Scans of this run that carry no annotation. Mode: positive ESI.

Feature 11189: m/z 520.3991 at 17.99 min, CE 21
219.127 ... 694
203.140 ... 698
164.020 ... 670
151.952 ... 646
102.128 ... 999
89.988 ... 791
60.022 ... 633

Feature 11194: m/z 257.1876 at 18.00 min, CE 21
257.188 ... 999
196.005 ... 14
195.013 ... 23
186.991 ... 9
155.112 ... 8
80.052 ... 10
72.911 ... 9

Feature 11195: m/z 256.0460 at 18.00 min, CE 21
256.046 ... 999
194.009 ... 561
157.080 ... 92
125.107 ... 129

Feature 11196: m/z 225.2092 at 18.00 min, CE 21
102.128 ... 999
100.112 ... 645
88.112 ... 149

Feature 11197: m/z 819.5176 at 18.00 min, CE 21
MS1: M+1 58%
374.334 ... 829
202.427 ... 742
156.174 ... 999
152.489 ... 665
126.338 ... 668
98.367 ... 749

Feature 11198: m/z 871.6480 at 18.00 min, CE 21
815.744 ... 111
781.859 ... 148
522.209 ... 126
414.425 ... 100
338.791 ... 118
243.163 ... 125
209.201 ... 999

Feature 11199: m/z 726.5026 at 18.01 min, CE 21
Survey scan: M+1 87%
597.684 ... 224
461.969 ... 191
437.231 ... 169
410.657 ... 190
181.835 ... 192
110.932 ... 199
102.128 ... 999

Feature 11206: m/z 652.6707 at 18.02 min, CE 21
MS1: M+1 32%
652.671 ... 244
565.563 ... 82
537.716 ... 81
512.081 ... 53
445.893 ... 53
342.365 ... 50
203.012 ... 60
88.112 ... 999

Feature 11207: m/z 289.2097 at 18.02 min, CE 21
262.092 ... 93
234.937 ... 96
200.911 ... 106
192.799 ... 119
126.147 ... 98
115.080 ... 105
88.112 ... 999
73.935 ... 98

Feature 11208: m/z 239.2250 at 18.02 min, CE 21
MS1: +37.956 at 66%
239.225 ... 105
102.128 ... 999
89.060 ... 131

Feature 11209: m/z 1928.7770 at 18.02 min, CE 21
1810.427 ... 825
1779.196 ... 889
1750.120 ... 999
1373.887 ... 752
814.445 ... 744
765.371 ... 676
690.460 ... 733
219.498 ... 817
190.279 ... 738
160.504 ... 687

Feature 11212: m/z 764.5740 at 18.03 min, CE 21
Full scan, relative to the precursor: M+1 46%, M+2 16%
764.574 ... 380
663.455 ... 11
102.128 ... 999

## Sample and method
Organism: Homo sapiens; human cytomegalovirus
Acquired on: Thermo Orbitrap Exploris 240
Run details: dose: 100 ug/mL; material: cultured primary fibroblast cells; treatment: HCMV infection with phosphonoacetic acid; time: 72 hours post infection; strain: primary human foreskin fibroblasts (HFF); method: positive mode, reversed phase C18
Study: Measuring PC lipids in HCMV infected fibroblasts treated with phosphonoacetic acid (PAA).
